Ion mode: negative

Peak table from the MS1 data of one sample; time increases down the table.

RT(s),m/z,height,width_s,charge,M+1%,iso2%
1067,831.612,6.1e1,4,-,-,-
1067,909.671,5.7e1,7,-,-,-
1067,234.817,5.0e1,6,-,-,-
1067,199.803,4.7e1,4,-,-,-
1067,1036.717,2.7e1,4,-,-,-
1067,804.569,2.6e1,4,-,-,-
1067,675.462,2.2e1,5,-,-,-
1067,645.505,2.0e1,4,-,-,-
1067,919.683,6.6e1,3,-,-,-
1067,946.672,5.4e1,4,-,-,-
1067,898.666,3.5e1,4,-,-,-
1067,827.618,1.8e1,4,-,-,-
1068,1061.750,2.2e1,3,-,-,-
1069,147.904,5.6e1,3,-,-,-
1069,157.933,5.3e1,3,-,-,-
1071,115.920,4.1e1,3,-,-,-
1071,300.716,3.7e1,6,-,-,-
1071,196.813,7.0e1,4,-,-,-
1072,163.843,6.8e1,4,-,-,-
1072,200.809,4.3e1,3,-,-,-
1073,288.718,6.3e1,3,-,-,-
1073,485.551,9.1e0,3,-,-,-
1073,298.739,3.7e1,3,-,-,-
1073,316.728,3.3e1,5,-,-,-
1073,392.695,1.5e1,4,-,-,-
1074,122.892,2.4e1,5,-,-,-
1074,376.638,2.1e1,3,-,-,-
1074,534.596,1.6e1,5,-,-,-
1074,277.764,6.5e1,4,-,-,-
1075,242.800,3.1e1,7,-,-,-
1075,542.616,2.5e1,4,-,-,-
1075,519.661,2.4e1,5,-,-,-
1075,258.793,2.3e1,4,-,-,-
1075,124.891,2.0e1,3,-,-,-
1075,583.631,1.5e1,3,-,-,-
1075,163.846,4.6e1,4,-,-,-
1075,245.798,2.8e1,4,-,-,-
1075,112.987,2.6e1,4,-,-,-
1076,287.798,5.9e1,4,-,-,-
1076,289.796,4.1e1,5,-,-,-
